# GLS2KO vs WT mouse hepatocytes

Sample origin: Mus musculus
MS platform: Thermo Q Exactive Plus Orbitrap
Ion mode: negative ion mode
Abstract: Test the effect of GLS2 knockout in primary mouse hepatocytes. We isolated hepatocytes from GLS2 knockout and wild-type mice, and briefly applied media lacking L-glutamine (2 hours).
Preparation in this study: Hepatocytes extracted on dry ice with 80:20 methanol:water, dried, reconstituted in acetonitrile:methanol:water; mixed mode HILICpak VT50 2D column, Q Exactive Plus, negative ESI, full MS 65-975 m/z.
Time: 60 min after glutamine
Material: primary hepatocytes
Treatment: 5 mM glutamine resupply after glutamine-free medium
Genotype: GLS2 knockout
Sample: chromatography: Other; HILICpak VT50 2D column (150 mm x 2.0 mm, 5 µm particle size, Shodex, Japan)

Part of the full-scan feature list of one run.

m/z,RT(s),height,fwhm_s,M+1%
99.050,1390,1.1e5,8,-
101.024,1391,1.6e5,76,5
336.888,1391,1.4e5,62,-
316.021,1391,1.2e5,15,-
318.018,1391,8.7e4,14,-
121.030,1393,1.5e5,5,7
161.045,1393,5.4e4,6,-
122.976,1393,5.2e4,10,-
130.087,1393,2.1e5,4,-
202.072,1393,1.6e5,5,-
68.014,1393,1.4e5,10,-
128.959,1393,8.9e4,102,-
99.009,1393,7.7e4,21,-
171.066,1393,7.6e4,4,-
101.061,1393,7.4e4,4,-
187.098,1393,6.7e4,6,-
126.952,1393,6.5e4,10,-
201.088,1393,6.4e4,4,-
173.082,1393,5.8e4,4,-
73.030,1393,5.3e4,4,-
159.066,1393,4.6e4,5,-
91.030,1393,3.5e4,39,-
175.061,1393,3.1e4,5,-
173.045,1393,3.0e4,5,-
298.919,1394,1.6e5,23,-
217.072,1395,3.6e4,10,-
126.935,1395,3.0e4,7,-
313.891,1396,1.4e5,13,-
226.830,1396,6.2e4,37,-
238.994,1396,5.2e4,22,-
106.041,1399,1.4e5,3,-
68.014,1399,1.4e5,14,-
126.952,1399,6.6e4,11,-
126.884,1399,4.2e4,5,-
191.020,1399,3.1e4,21,-
343.902,1399,2.9e4,14,-
126.760,1401,5.9e4,7,-
126.858,1403,7.1e4,12,-
126.884,1403,6.5e4,7,-
91.030,1403,3.1e4,7,-
370.913,1404,1.9e5,19,-
356.897,1404,1.7e5,31,-
127.602,1404,1.0e5,12,-
126.214,1404,9.6e4,13,-
284.916,1404,9.0e4,38,-
126.925,1404,8.7e4,5,-
384.928,1404,5.7e4,20,-
344.841,1404,5.4e4,26,-
456.847,1404,5.2e4,33,-
464.800,1404,4.0e4,23,-
74.942,1404,3.4e4,7,-
576.806,1404,3.0e4,8,-
489.990,1404,3.0e4,8,-
266.905,1404,3.0e4,18,-
352.862,1404,3.0e4,17,-
127.052,1405,1.3e5,8,-
126.925,1406,5.3e4,16,-
126.859,1406,5.2e4,3,-
126.885,1406,3.7e4,6,-
335.065,1407,4.6e4,16,-
126.951,1409,6.8e4,10,-
76.012,1410,8.8e4,50,-
133.014,1411,1.4e5,23,-
126.858,1411,6.1e4,9,-
126.885,1411,5.9e4,7,-
232.944,1411,5.8e4,47,-
126.886,1412,4.4e4,3,-
96.872,1412,2.9e4,5,-
126.759,1413,2.5e5,4,-
126.760,1413,1.8e5,3,-
116.035,1413,1.1e5,273,-
126.556,1413,5.2e4,21,35
97.067,1413,4.5e4,5,-
372.667,1413,3.3e4,4,-
98.849,1413,3.2e4,6,-
126.885,1413,7.1e4,4,-
114.056,1413,3.7e4,26,-
246.864,1414,2.0e5,38,-
126.213,1414,7.6e4,4,-
227.916,1414,4.3e4,35,-
366.823,1415,5.1e4,28,-
194.968,1415,4.4e4,35,-
229.119,1415,3.7e4,72,-
68.014,1416,1.5e5,7,-
127.254,1416,3.1e4,10,-
127.602,1419,9.6e4,13,-
126.214,1419,9.2e4,6,-
254.926,1419,6.9e4,37,-
121.030,1419,3.7e4,39,-
362.024,1419,3.7e4,13,-
314.851,1419,3.1e4,30,-
134.047,1420,1.5e5,174,-
127.052,1420,9.8e4,5,-
98.848,1420,6.8e4,6,-
294.036,1420,6.7e4,36,-
130.051,1420,4.8e4,280,-
188.093,1420,3.4e4,92,-
127.255,1420,3.2e4,6,-
322.914,1420,3.1e4,26,-
116.072,1420,2.9e4,136,-
101.024,1420,1.5e5,39,-
74.942,1420,4.8e4,6,-
75.075,1420,4.8e4,6,-
145.062,1420,4.2e4,62,-
72.993,1423,1.7e5,24,-
119.035,1423,1.2e5,50,-
126.214,1423,8.5e4,11,-
100.961,1423,4.3e4,26,-
126.876,1423,3.7e4,5,-
143.035,1423,3.1e4,11,-
68.014,1424,1.4e5,18,-
126.858,1424,6.5e4,19,-
113.989,1424,4.0e4,60,-
126.760,1425,9.0e4,6,-
160.062,1426,1.4e5,190,-
126.952,1426,5.4e4,7,-
91.030,1426,3.4e4,22,-
211.883,1429,3.1e4,18,-
126.876,1429,3.0e4,15,-
127.602,1430,8.2e4,4,-
126.214,1430,8.0e4,5,-
126.884,1433,8.3e4,5,-
126.925,1433,6.9e4,5,-
126.859,1434,5.0e4,5,-
126.951,1435,5.9e4,6,-
128.035,1436,2.3e5,285,-
126.760,1436,1.3e5,4,-
201.002,1436,7.2e4,11,-
65.014,1437,2.2e5,52,-
72.993,1437,2.0e5,7,-
71.014,1437,1.9e5,5,-
222.984,1437,1.3e5,11,-
87.009,1437,1.3e5,53,-
76.012,1437,1.2e5,28,-
252.973,1437,7.3e4,10,-
126.885,1437,6.5e4,13,-
274.955,1437,5.3e4,14,-
186.077,1437,4.9e4,81,-
330.081,1437,4.6e4,12,-
127.255,1437,4.0e4,7,-
75.075,1437,3.7e4,4,-
402.868,1437,3.0e4,10,-
304.891,1438,4.0e4,11,-
74.942,1438,3.5e4,7,-
289.018,1439,1.5e5,9,13
127.602,1439,7.8e4,16,-
132.272,1439,3.5e4,7,-
133.762,1439,3.3e4,8,-
126.926,1440,4.4e4,4,-
76.012,1441,9.8e4,7,-
290.971,1442,3.7e4,14,-
126.925,1442,8.3e4,10,-
126.952,1442,6.8e4,14,-
126.884,1442,6.5e4,8,-
126.859,1442,4.1e4,4,-
126.885,1444,7.8e4,4,-
126.926,1444,5.5e4,3,-
126.858,1445,6.0e4,7,-
202.072,1448,6.1e4,12,-
126.952,1448,5.7e4,10,-
78.959,1448,1.2e5,14,-
72.993,1448,8.6e4,6,-
76.012,1449,7.4e4,6,-
91.030,1449,3.0e4,8,-
126.556,1450,5.4e4,4,-
324.032,1450,4.6e4,14,-
127.052,1451,1.4e5,3,-
127.602,1451,8.8e4,10,-
126.214,1451,8.5e4,7,-
98.848,1451,6.6e4,3,-
74.942,1451,5.3e4,3,-
68.014,1452,1.5e5,18,2
72.993,1452,1.3e5,13,-
106.041,1453,1.7e5,65,-
126.858,1453,6.6e4,6,-
391.017,1453,4.2e4,14,-
472.923,1453,3.4e4,17,-
126.875,1453,3.0e4,11,-
412.999,1454,3.4e4,9,-
450.941,1454,3.2e4,13,-
126.951,1459,5.7e4,11,-
126.919,1459,3.0e4,29,-
68.014,1460,1.3e5,8,-
116.035,1460,1.0e5,40,7
127.255,1460,4.0e4,10,-
127.602,1461,7.5e4,4,-
126.214,1461,7.1e4,10,-
126.885,1461,4.7e4,9,-
133.014,1463,2.2e5,11,-
99.049,1464,6.0e4,4,-
75.075,1464,4.7e4,13,-
189.060,1464,4.3e4,11,-
277.269,1464,3.3e4,5,-
126.925,1465,6.8e4,9,-
78.959,1465,6.6e4,17,-
127.052,1466,7.9e4,4,-
91.030,1467,3.9e4,40,-
126.885,1468,5.8e4,3,-
126.952,1469,6.2e4,7,-
118.041,1469,3.2e4,241,-
